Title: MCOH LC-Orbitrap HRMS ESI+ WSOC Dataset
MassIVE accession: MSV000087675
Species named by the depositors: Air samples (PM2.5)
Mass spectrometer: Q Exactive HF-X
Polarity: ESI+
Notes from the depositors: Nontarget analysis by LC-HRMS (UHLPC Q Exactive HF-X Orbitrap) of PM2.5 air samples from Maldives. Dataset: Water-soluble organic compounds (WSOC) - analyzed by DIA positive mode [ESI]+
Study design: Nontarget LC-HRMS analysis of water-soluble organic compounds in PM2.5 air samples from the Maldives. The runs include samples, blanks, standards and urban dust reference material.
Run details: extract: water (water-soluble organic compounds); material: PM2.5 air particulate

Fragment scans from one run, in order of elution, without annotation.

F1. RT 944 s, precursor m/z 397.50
Main peaks [10-100%] | 59.061 91.059 119.085
Other peaks [0-10%] | 55.054 60.064 67.054 69.070 79.059 81.077 93.074 95.090 103.056 105.071 107.087 117.070 120.089 135.080 333.103

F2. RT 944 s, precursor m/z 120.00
Main peaks [10-100%] | 50.015 53.039 55.054 58.065 59.049 59.073 60.045 65.039 67.054 69.070 79.059 81.077 91.059 95.053 98.987 100.079 105.071 118.086

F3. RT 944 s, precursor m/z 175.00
Main peaks [10-100%] | 55.054 57.070 65.039 67.054 69.070 71.049 71.086 74.060 79.059 81.077 88.082 91.059 93.074 95.090 102.094 105.071 119.085 172.169

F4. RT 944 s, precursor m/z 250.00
Main peaks [10-100%] | 55.054 57.070 65.039 67.054 69.070 79.059 81.077 91.059 93.074 95.090 105.071 107.087 109.101 115.054 119.085 121.101 128.062 246.242

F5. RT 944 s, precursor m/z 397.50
Main peaks [10-100%] | 59.061 91.059 119.085
Other peaks [0-10%] | 55.054 60.064 67.054 69.070 79.059 81.077 93.074 95.090 105.071 107.087 109.101 117.070 120.089 135.080 333.104

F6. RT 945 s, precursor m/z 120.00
Main peaks [10-100%] | 50.015 53.039 55.054 58.065 59.049 59.073 60.045 65.039 67.054 69.070 79.059 81.077 91.059 95.053 98.987 100.079 105.071 118.086

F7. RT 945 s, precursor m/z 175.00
Main peaks [10-100%] | 55.054 57.070 65.039 67.054 69.070 71.049 71.086 74.060 81.077 88.082 91.059 93.074 95.090 102.094 105.071 107.087 119.085 172.169

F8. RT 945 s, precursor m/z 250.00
Main peaks [10-100%] | 55.054 57.070 65.039 67.054 69.070 79.059 81.077 91.059 93.074 95.090 105.071 107.087 109.101 113.034 115.054 119.085 121.101 246.242

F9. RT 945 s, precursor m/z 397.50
Main peaks [10-100%] | 59.061 91.059 119.085
Other peaks [0-10%] | 55.054 57.070 67.054 69.070 79.059 81.077 93.074 95.090 105.071 107.087 109.101 117.070 120.089 135.080 333.103

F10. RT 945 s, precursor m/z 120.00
Main peaks [10-100%] | 50.015 53.039 55.054 58.065 59.049 59.073 60.045 65.039 67.054 69.070 79.059 81.077 91.059 95.053 98.987 100.079 105.071 118.086

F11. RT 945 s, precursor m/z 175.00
Main peaks [10-100%] | 55.054 57.070 65.039 67.054 69.070 71.085 74.060 79.059 81.077 88.082 91.059 93.074 95.090 102.094 105.071 107.087 119.085 172.169

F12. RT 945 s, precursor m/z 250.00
Main peaks [10-100%] | 55.054 57.070 65.039 67.054 69.070 79.059 81.077 83.093 91.059 93.074 95.090 105.071 107.087 109.101 113.034 115.054 121.101 246.242
